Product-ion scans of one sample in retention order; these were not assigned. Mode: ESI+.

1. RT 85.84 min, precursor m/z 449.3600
85.0879 53
99.1045 33
141.1042 92
142.1235 73
149.0479 10
150.1512 7
151.0904 5
235.2455 6
289.1612 53
290.1859 90
291.2099 100
307.2579 7
308.2557 54
309.2634 55
329.3460 5
389.3253 8
391.4538 6
393.0640 5
403.2499 4
413.4218 4
430.4089 5
431.4325 35
432.2956 13

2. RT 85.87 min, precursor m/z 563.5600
149.0259 6
209.0739 9
237.1451 50
241.1610 7
251.1956 17
255.2708 9
265.2697 25
282.2103 100
283.0942 10
293.2184 33
313.2570 32
325.2006 7
326.2641 9
327.3153 21
341.3431 11
379.2924 11
423.2119 7
431.4493 6
447.4790 8
469.2385 7
489.5865 11
505.4531 9
507.3233 28
517.4444 8
521.5416 7
545.4745 61
546.4319 21
547.0595 24

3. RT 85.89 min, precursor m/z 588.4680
126.1397 12
142.1467 69
300.1751 12
326.2668 20
367.3213 29
370.2790 47
371.1368 10
388.1738 13
400.3088 29
414.3781 15
441.2597 12
447.4265 19
458.3911 16
463.1560 12
486.4357 12
501.3547 14
526.6046 12
528.3769 34
529.2744 17
530.5459 22
538.5182 11
543.2897 12
545.4220 18
547.3550 23
557.3275 10
570.4872 40
571.6052 100
579.9774 19

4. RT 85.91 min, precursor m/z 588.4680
142.0765 36
217.0887 7
246.1717 7
283.2558 6
284.3365 6
313.3004 7
323.3578 15
367.3271 7
370.2408 23
414.3065 9
427.1003 7
435.3182 7
459.3581 13
484.2040 8
499.1721 11
513.7535 7
527.5165 11
528.3981 18
529.2168 9
530.4438 9
540.0290 15
542.6543 10
545.4385 8
553.5142 17
557.5278 7
560.9487 11
570.3958 100
571.4352 79

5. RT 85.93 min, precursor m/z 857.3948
195.0317 28
219.2147 27
341.2791 20
405.3964 21
407.8957 34
473.6676 33
487.2724 21
506.5377 24
565.3052 30
573.5387 72
575.3975 24
589.1925 21
601.7696 56
626.5435 27
671.5452 32
695.9042 33
701.6135 19
742.3842 39
767.6398 23
772.9083 35
777.5471 45
783.4573 21
795.4760 33
821.8453 20
831.1615 23
838.9819 100
839.9415 97
840.7371 60

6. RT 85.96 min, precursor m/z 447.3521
85.0950 23
99.0918 17
141.0763 69
149.0182 5
288.0586 5
289.1189 100
307.1799 34

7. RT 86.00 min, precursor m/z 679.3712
147.0425 10
179.0984 9
197.0195 15
257.2317 11
305.2859 13
335.2546 14
355.2359 16
395.4427 19
399.2193 10
425.3887 19
437.4392 14
447.5063 17
521.2860 14
553.3864 11
565.5302 16
574.4659 13
577.5265 13
579.4819 11
583.2975 18
607.4890 22
618.5843 41
619.3983 14
621.6364 19
636.4496 12
638.2156 12
660.7238 25
661.6349 100
662.5549 85

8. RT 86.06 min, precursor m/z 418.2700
142.1897 6
164.9928 6
191.2371 12
208.1280 8
223.2290 8
224.1430 8
227.0807 8
237.1069 21
242.1795 6
251.1884 25
271.0504 6
280.0747 12
292.0891 8
306.2107 9
312.1113 7
333.2831 8
337.3312 13
341.3004 14
353.4101 17
355.1052 9
358.3548 15
361.0810 38
362.2252 46
373.2857 17
376.3718 14
400.3112 100
401.2067 28
402.0612 12

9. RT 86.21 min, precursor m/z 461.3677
99.0944 37
141.1509 72
148.9715 10
155.1356 39
289.0815 100
303.1325 85
307.2296 52
321.2614 32
443.4395 23
444.3612 5

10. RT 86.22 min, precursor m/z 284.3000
158.1069 17
228.1119 4
247.1919 10
248.3127 23
249.1986 49
256.3192 10
266.2134 47
267.2249 100

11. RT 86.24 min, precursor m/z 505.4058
223.1427 4
227.1801 4
241.1845 5
263.0918 4
271.1096 5
281.0463 5
283.0849 4
311.1567 5
419.3297 4
446.2681 7
447.0572 5
469.5293 5
478.4096 6
487.4284 43
488.3962 100

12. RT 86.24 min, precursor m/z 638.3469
393.0905 9
394.0942 7
525.1865 10
526.1882 27
581.2488 13
582.2518 100

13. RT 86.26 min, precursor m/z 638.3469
581.2261 15
582.2361 100
621.2349 12

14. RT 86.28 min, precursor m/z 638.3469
581.2922 18
582.2599 100
583.3115 7
621.2751 13

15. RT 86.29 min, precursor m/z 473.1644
109.0998 7
116.9692 18
195.0381 100
237.0851 27
248.9222 6
273.3302 6
308.2373 5
332.9466 5
336.3079 6
425.9988 7

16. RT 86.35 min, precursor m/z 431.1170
98.9852 100
174.1506 4
208.9554 23
210.9525 8
311.2947 5
316.9286 22
361.0281 11
413.0810 45

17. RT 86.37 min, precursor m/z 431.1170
125.0968 9
208.9780 14
211.0056 7
237.0940 79
273.2553 4
297.2866 7
318.9486 36
320.9755 79
331.1564 5
341.0345 6
343.0776 27
371.2014 10
375.2126 39
388.1031 4
412.3859 14
413.1844 100
414.2949 34

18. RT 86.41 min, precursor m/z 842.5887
184.0198 20
341.1321 14
379.1569 15
417.3342 13
494.4230 16
559.5468 13
560.6649 26
571.5923 27
585.7141 48
587.5111 24
601.6726 13
603.5903 13
610.3470 19
614.7592 22
639.6007 25
643.8317 32
680.0502 14
730.7715 19
782.5184 32
783.6609 84
787.6410 15
798.0271 12
807.8785 14
810.7196 20
811.4089 26
823.6038 25
824.6877 100
825.7877 50

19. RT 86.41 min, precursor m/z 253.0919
95.0864 8
98.9854 12
107.8824 4
108.9278 100
109.0656 5
109.1024 10
116.9692 80
126.9379 5
132.9643 43
149.1354 4
150.9569 19
168.9859 25
193.0042 8
197.1332 4
211.0334 18
211.1137 4
235.1100 46
235.1465 7
235.1844 12
236.0838 8

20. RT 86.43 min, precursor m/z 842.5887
231.1655 14
263.1511 15
327.2762 25
364.1620 14
505.8516 16
549.5380 21
565.5248 25
567.4160 16
588.4678 17
616.9263 14
626.3456 15
628.8190 17
643.7595 13
655.5299 16
658.8632 15
674.9476 14
688.7726 18
765.5309 16
780.8619 26
782.6384 86
783.6549 21
787.4796 27
796.9358 14
813.7838 17
823.7639 26
824.8260 100
825.9771 18
833.7976 21

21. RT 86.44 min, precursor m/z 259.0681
114.9147 4
121.0297 1
139.0633 1
142.0580 1
156.9621 5
169.1632 1
175.1132 1
184.0533 1
209.8430 1
217.0203 8
259.0678 100

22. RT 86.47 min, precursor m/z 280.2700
95.0865 6
97.1022 3
109.1023 6
114.0925 4
121.1023 3
123.1181 5
128.1083 5
133.1024 3
135.1181 4
137.1338 4
142.1240 4
147.1182 3
149.1340 4
151.1496 4
156.1399 4
161.1341 3
163.1499 3
165.1653 5
170.1555 3
175.1497 3
179.1812 4
184.1714 4
189.1655 2
198.1871 3
221.2286 2
245.2289 34
263.2395 56
280.2664 100

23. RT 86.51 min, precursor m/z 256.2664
112.0990 15
116.1562 22
125.0181 13
136.0641 6
137.1200 7
138.1743 6
138.9821 6
142.1157 29
152.1581 9
172.0981 7
173.1474 9
179.9647 54
192.1143 9
195.0132 7
196.2203 78
197.0771 19
198.2422 6
200.1625 13
211.0951 5
214.2289 15
220.2581 5
228.2880 29
237.2671 13
238.1566 100
239.1389 63

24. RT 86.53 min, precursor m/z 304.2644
107.0593 6
113.1235 11
123.1502 7
165.0425 7
168.0626 6
192.1139 20
199.0918 6
212.1678 17
218.1707 7
226.2633 7
230.1378 8
231.1981 10
245.0493 26
256.2223 7
258.1982 5
261.0780 7
261.9552 19
264.1516 4
268.2312 57
270.1309 7
276.1139 13
287.2137 100

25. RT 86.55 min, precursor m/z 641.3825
195.0127 100
196.1326 12
283.2402 31
340.1324 11
344.1944 13
368.4411 13
391.1200 14
397.6545 22
409.3240 11
459.3419 9
487.5133 13
525.4374 10
526.4886 12
527.2042 10
553.4151 12
567.5781 16
578.6128 12
581.5391 14
582.4120 15
583.4014 25
585.3702 26
598.4009 17
605.6361 9
606.8970 9
612.4518 18
623.5748 98
624.5391 77
639.1831 11

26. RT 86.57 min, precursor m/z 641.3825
195.0415 92
199.2234 23
237.0053 14
245.9980 17
267.2541 25
283.2499 35
286.0178 26
379.1948 20
389.1924 19
403.4525 20
447.3617 22
466.7038 16
479.5348 13
491.4910 16
514.5192 16
533.6132 16
536.3479 20
553.3726 16
565.7762 28
568.5192 15
581.4835 15
582.3214 21
584.4074 16
596.4594 39
614.6151 21
622.8629 18
623.4846 100
624.3698 50

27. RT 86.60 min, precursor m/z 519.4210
123.0770 6
163.1157 7
179.1809 6
227.1105 7
237.2403 7
239.1586 7
249.2259 6
255.2777 13
269.3031 13
281.2458 8
289.3117 8
311.2162 18
313.3695 7
353.4306 6
390.1517 7
431.3815 13
433.4799 10
457.5074 15
459.4476 10
460.4051 7
461.4829 16
463.4926 13
477.3931 10
501.4603 100
502.5016 52
503.3046 29
504.4195 5
511.1825 6

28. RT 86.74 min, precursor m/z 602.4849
283.2376 6
291.1950 5
328.2281 5
335.4107 5
346.2134 12
347.1443 8
363.3581 5
374.8993 5
386.2337 7
418.2048 6
420.4356 9
422.1860 7
440.5340 7
441.5305 6
496.3739 6
500.7982 5
534.3341 5
536.9400 7
542.4620 20
543.4512 6
549.4503 8
558.6742 10
560.4175 13
567.5118 9
568.3461 7
584.5321 100
585.5641 69
600.0775 6

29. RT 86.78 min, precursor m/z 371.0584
195.0657 22
259.1966 9
268.8639 4
295.0271 12
310.9889 10
329.0234 100
353.0994 17
355.1050 35

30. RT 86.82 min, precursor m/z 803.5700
204.1635 8
219.1205 100
220.0961 80
221.2251 21
253.0342 7
287.0812 4
327.0890 6
370.9238 6
401.4185 5
486.5701 7
562.5056 5
595.5151 5
617.5535 4
625.4136 6
673.6044 11
709.3308 6
718.2012 11
726.9753 7
729.6578 7
730.8623 8
731.9203 7
744.1469 6
760.4316 8
774.8560 8
784.7562 10
785.9175 44
786.6415 43
795.6310 12

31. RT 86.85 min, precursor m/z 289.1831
98.9853 9
106.0874 17
116.9102 27
121.0298 13
125.0017 5
132.9049 7
144.9420 11
162.9752 11
172.9734 82
173.9743 7
174.1448 5
174.9163 100
174.9708 5
175.9334 8
190.9830 6
229.0365 10

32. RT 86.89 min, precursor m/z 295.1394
151.1223 4
155.0132 4
193.0790 12
219.1619 6
235.0959 15
237.1723 6
249.2456 10
253.0671 15
259.1642 6
263.3180 6
265.1317 9
267.2437 4
277.1886 100
278.1661 12

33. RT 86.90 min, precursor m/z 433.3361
98.9852 88
126.0892 4
147.1181 6
149.0247 100
203.1835 5
208.9553 9
210.9521 12
218.2334 4
244.9994 20
317.9508 6
321.0322 9
322.3194 4
377.0931 12
424.9160 4

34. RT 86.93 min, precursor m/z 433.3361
85.0996 43
127.0777 62
141.0981 64
148.9928 21
275.1333 100
289.1678 86
293.1265 27
307.3204 23
319.0870 7
320.9214 48
321.9663 4
322.9125 32
377.3277 16
415.3130 14
416.3496 16

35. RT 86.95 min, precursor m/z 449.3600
99.0855 33
141.0635 75
143.1850 11
149.0925 11
150.0009 9
151.0867 4
289.2452 48
290.2169 100
291.2000 99
307.2295 13
308.2014 25
309.2665 41
337.1458 7
375.4304 5
389.0811 8
389.9775 6
393.3353 6
405.3900 5
407.2625 5
413.3838 7
431.3608 64
432.3707 19
433.1551 6

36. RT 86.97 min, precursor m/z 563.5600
209.2336 7
233.1821 5
237.2279 19
247.2938 11
251.3057 14
255.2176 22
282.2611 100
283.3062 6
293.1527 30
295.3066 4
308.3620 5
312.3088 4
313.3166 6
326.2281 5
327.3283 25
341.4038 6
346.3123 5
405.3374 6
414.1649 5
423.1598 7
424.2019 6
503.2568 10
504.1628 9
505.4976 10
507.4192 20
520.5706 5
545.5192 41
546.7271 33

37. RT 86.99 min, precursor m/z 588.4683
122.1041 14
128.0097 29
142.0649 100
239.0246 15
283.2604 13
310.9935 10
329.2017 12
370.3607 22
374.2537 15
382.4264 11
403.8967 16
421.9683 12
453.3438 18
472.6749 10
475.5135 14
490.0125 11
493.1732 15
511.4548 16
514.3635 12
520.7881 12
528.0734 46
528.7026 17
529.7231 39
530.8442 24
538.5416 11
553.2924 18
570.3256 94
571.4470 90

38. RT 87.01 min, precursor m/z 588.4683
142.0960 55
183.8784 12
203.1832 11
224.9887 8
283.7033 15
311.2528 13
318.2969 9
344.1957 15
352.2768 11
370.1358 43
436.4158 10
447.3418 11
456.3283 16
458.2542 9
459.2630 12
474.2898 9
490.3456 16
512.5981 11
516.6640 10
528.4227 29
529.2421 18
542.6741 9
543.7908 13
547.2196 9
552.9304 17
562.4287 20
570.3755 100
571.4180 86

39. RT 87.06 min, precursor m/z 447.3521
85.1191 23
99.0998 21
141.1084 75
149.0551 7
289.1539 100
307.1859 36

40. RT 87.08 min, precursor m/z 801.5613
203.0583 7
219.1042 100
728.3767 8
783.7913 14
784.4757 27

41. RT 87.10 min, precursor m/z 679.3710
165.1082 7
235.1752 6
292.2791 15
295.3122 6
309.2605 8
345.1282 5
349.2629 6
371.2441 11
378.4130 13
391.3697 8
412.2087 6
435.4210 6
456.4130 8
473.3746 9
482.4330 5
485.3869 8
524.4350 9
577.4766 6
584.4557 6
615.2742 8
616.5720 10
619.4663 14
621.2446 6
623.8103 25
635.7335 5
649.6251 10
661.5875 93
662.5585 100

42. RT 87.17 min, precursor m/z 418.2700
110.1460 7
129.1697 7
165.0597 11
166.0772 11
169.1168 11
172.1403 9
182.2086 64
203.0081 11
233.2949 16
237.1258 33
241.1652 10
250.1456 17
251.1748 40
276.2108 10
305.1749 36
317.2974 12
334.3437 7
358.3236 87
361.3748 30
362.2254 16
364.1731 16
369.3562 12
382.4384 16
383.2147 14
388.1634 16
398.1766 9
400.3497 100
401.4238 73

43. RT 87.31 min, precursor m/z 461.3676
113.0849 7
141.0647 78
149.0282 14
155.0802 52
289.0967 100
303.1240 85
303.7908 6
307.1433 40
321.2132 40
401.2948 5
443.4299 15
444.2858 4

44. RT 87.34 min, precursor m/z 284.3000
158.1459 17
247.3016 8
248.2564 21
249.2693 48
256.2636 13
266.2654 49
267.2550 100

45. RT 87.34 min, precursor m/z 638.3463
337.0264 4
393.0903 9
394.0928 8
525.1859 9
526.1879 28
581.2479 14
582.2515 100

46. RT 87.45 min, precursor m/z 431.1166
98.9853 100
195.0390 4
208.9547 22
210.9517 13
316.9292 20
361.0285 13
413.0807 42

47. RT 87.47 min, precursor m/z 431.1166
125.1505 5
208.9599 9
237.0614 70
261.2128 4
311.3717 12
318.9203 72
320.9358 100
321.9352 8
343.1184 21
371.1534 15
375.1781 42
389.1180 7
395.2848 7
413.0967 99
414.2314 11

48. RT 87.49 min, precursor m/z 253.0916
95.0872 8
108.9278 100
109.1023 15
116.9693 95
123.1186 9
126.9383 14
132.9643 74
135.9062 7
150.9572 38
150.9750 18
151.1247 7
167.8904 7
168.9859 90
175.0034 10
193.0046 38
193.0221 6
193.1346 7
196.2138 6
211.0329 62
235.1105 56
235.1486 10

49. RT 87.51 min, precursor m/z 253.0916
109.1368 4
150.9403 6
163.0817 6
165.1148 8
168.9844 5
174.8672 9
177.0544 13
192.9688 100
194.0019 6
195.0015 31
197.0679 22
210.9773 85
217.1929 11
221.2083 8
225.1363 8
235.1309 69
236.1716 10

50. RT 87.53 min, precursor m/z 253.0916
151.0533 10
169.0759 6
175.0828 7
192.9732 100
195.1519 26
197.1179 7
207.1866 8
211.0103 63
217.2401 8
221.1187 6
235.1319 63

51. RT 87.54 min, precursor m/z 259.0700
114.9149 3
116.9693 1
156.9619 5
169.1958 1
175.1133 1
179.1716 1
203.1506 1
217.0201 8
221.7974 1
259.0678 100

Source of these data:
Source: Mus musculus
Instrument: LTQ Orbitrap Velos
Preparation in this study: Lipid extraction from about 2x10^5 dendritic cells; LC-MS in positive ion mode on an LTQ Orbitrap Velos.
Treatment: West Nile virus wild type (WNV-NY)
Material: dendritic cells
Method: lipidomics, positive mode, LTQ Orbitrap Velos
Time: 4 h
Study: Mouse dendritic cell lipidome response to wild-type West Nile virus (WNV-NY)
